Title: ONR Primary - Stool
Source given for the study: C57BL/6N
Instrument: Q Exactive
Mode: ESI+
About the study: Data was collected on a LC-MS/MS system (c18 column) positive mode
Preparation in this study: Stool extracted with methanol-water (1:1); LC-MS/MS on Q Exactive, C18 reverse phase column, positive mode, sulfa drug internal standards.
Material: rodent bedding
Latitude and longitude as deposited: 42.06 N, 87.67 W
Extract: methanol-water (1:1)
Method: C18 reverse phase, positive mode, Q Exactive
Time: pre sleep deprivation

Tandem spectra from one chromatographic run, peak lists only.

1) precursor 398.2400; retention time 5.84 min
strong (>30%): 362.2666
medium (5-30%): 147.0446 363.2688 367.1175 398.2439
weak (<5%): 207.0647 339.3598 380.3214

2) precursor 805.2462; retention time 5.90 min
strong (>30%): 133.0645 147.0440 161.0596 191.0701
medium (5-30%): 105.0699 192.0779 193.0858 215.0677 449.1178 641.1968
weak (<5%): 76.0923 104.9144 110.0099 119.0497 175.0753 184.0491 218.2405

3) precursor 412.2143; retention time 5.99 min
strong (>30%): 371.1887 389.1980
medium (5-30%): 335.1644 351.1600 353.1775 372.1920
weak (<5%): 50.0653 52.0481 56.9089 62.8980 63.9696 116.9070 337.6617 369.1735

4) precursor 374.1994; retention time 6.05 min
strong (>30%): 255.2316 315.1622 333.1739 335.2184 336.2234 351.1843
medium (5-30%): 91.9528 99.0799 194.2024 206.8052 218.2066 316.1648 333.2081 334.1765 337.2253 374.1975
weak (<5%): 52.9058

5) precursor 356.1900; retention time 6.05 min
strong (>30%): 315.1615 333.1728
medium (5-30%): 56.9652 334.1748 337.1742 351.1837
weak (<5%): 62.0477 316.1646

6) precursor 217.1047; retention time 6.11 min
strong (>30%): 217.1042
medium (5-30%): 185.1016
weak (<5%): 66.8925 68.9148 125.0961 134.0698 153.9378 175.1490 189.1290

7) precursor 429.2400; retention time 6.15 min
strong (>30%): 393.2609
medium (5-30%): 394.2631 429.2384

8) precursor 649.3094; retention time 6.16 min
strong (>30%): 479.1784 649.3090
medium (5-30%): 117.0080 351.0054 464.1544 480.1810 502.3622 563.0771
weak (<5%): 50.9018 75.0784 104.0765

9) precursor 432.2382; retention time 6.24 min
strong (>30%): 393.2609 394.2654
medium (5-30%): 54.9771 69.9219 292.0002 395.2666

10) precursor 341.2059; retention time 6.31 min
strong (>30%): 341.2063
medium (5-30%): 62.9821 323.1950
weak (<5%): 85.9437 134.1280 181.9790 231.2136 319.2071

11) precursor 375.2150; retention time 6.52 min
strong (>30%): 333.1733 351.1844 352.1880 375.2134
medium (5-30%): 334.1767 369.1951 370.1982
weak (<5%): 108.8567 235.2594

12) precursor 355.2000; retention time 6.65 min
strong (>30%): 319.2241
medium (5-30%): 320.2281 355.2014
weak (<5%): 69.0702

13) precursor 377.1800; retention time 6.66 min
strong (>30%): 80.9481 335.1907 336.1943 341.2059 353.2009 354.2038
medium (5-30%): 317.1794 337.2052 341.2442 342.2100
weak (<5%): 92.1099 175.8806 283.1173 303.2142 319.1938 319.9955 371.2085

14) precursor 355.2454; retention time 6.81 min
strong (>30%): 355.2456
medium (5-30%): 71.0857 73.0470 91.0576 95.0161
weak (<5%): 50.0465

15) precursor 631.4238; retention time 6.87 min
strong (>30%): 335.1888 353.1999
medium (5-30%): 213.0799 229.0745 231.0897 317.1775 336.1935 354.2048
weak (<5%): 241.0750 357.9365 376.2151 631.4158

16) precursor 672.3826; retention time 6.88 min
strong (>30%): 502.2531 672.3814
medium (5-30%): 258.0742 293.1824 326.8309 503.2513 558.2756 580.2923
weak (<5%): 67.0764

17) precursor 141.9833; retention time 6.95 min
strong (>30%): 79.0181 88.0233 118.9673
medium (5-30%): 56.9652 59.9307 60.9581 70.0127 72.9373 75.0999 90.9477 100.9568 113.9636 131.9743
weak (<5%): 55.0545 56.9427 58.9611 60.0448 65.9412 74.0967 83.0491 83.0858 99.0919 117.9979 120.0237 141.9834

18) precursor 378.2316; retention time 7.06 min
strong (>30%): 337.2049 355.2160
medium (5-30%): 71.0860 80.9482 343.2227 356.2210 373.2274
weak (<5%): 126.9443

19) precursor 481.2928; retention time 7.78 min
strong (>30%): 355.2245 481.2922
weak (<5%): 96.0675 139.9846 356.2285 393.0500 475.2389

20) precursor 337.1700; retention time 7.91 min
strong (>30%): 174.9901 185.0108 189.0058 203.0214 225.0420 239.0579 337.1693
medium (5-30%): 82.1161 108.9626 131.0001 140.9847 142.9999 157.0158 170.9953 171.0319 179.0364 181.0522 183.0324 195.0683 197.7984 199.0264 201.0058 218.8673 243.0523 301.8756 331.1289 335.1520
weak (<5%): 59.8914

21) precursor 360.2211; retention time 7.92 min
strong (>30%): 319.1942 337.2054
medium (5-30%): 320.1974
weak (<5%): 56.9651 74.1032 91.0544 236.0227 284.3402 288.3338 338.2086 360.2227

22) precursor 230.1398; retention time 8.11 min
strong (>30%): 230.1418
medium (5-30%): 58.0657 98.1249 148.0871 189.1138

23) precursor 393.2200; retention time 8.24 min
strong (>30%): 329.1772 347.1880
medium (5-30%): 307.1360 309.1510 311.1680 327.1620 330.1808
weak (<5%): 72.9375 90.1225 104.9226 277.1096 293.1258 305.1203 308.1421 310.1542 325.1468 348.1917 352.1959

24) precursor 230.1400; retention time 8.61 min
strong (>30%): 230.1417
medium (5-30%): 58.0656 148.0863 172.0875 189.1141
weak (<5%): 60.0523 94.9522

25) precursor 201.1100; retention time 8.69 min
strong (>30%): 201.1137
medium (5-30%): 74.0969 101.0786 117.9599 119.9574 155.9757 161.0957 177.9575

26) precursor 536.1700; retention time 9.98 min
strong (>30%): 167.0555 299.0613
medium (5-30%): 73.0471 91.0574 149.0449 223.0639 225.0430 239.0950 281.0507 283.0298 300.0618 344.9765 359.0285 415.0366
weak (<5%): 168.0557 221.0843 227.0227 282.0506 345.9765 360.0287 416.0376 503.1081

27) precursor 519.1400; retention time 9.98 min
strong (>30%): 91.0574 167.0555 299.0613
medium (5-30%): 73.0471 149.0449 225.0429 239.0946 281.0511 283.0302 300.0621 344.9771 359.0282 415.0365
weak (<5%): 114.0733 168.0562 221.0836 223.0635 345.9773

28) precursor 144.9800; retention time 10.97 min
strong (>30%): 121.9661
medium (5-30%): 62.9294 103.9556 144.9820
weak (<5%): 120.9648

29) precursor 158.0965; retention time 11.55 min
strong (>30%): 158.0965
medium (5-30%): 102.0913 115.9643 117.9593
weak (<5%): 63.0597 140.9097

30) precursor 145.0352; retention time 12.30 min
strong (>30%): 121.9662 122.0192
medium (5-30%): 62.9294 84.9598 97.0077
weak (<5%): 78.9971 102.9703 103.9554 104.0085 120.0236 120.9807 126.9554 145.0355

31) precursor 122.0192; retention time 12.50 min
strong (>30%): 122.0192
medium (5-30%): 62.9295 84.9598 97.0076
weak (<5%): 60.9869 77.0886 78.9972 79.0179 80.9451 95.0491 99.0032 100.0242 102.9701 104.0086 116.9662 120.0236
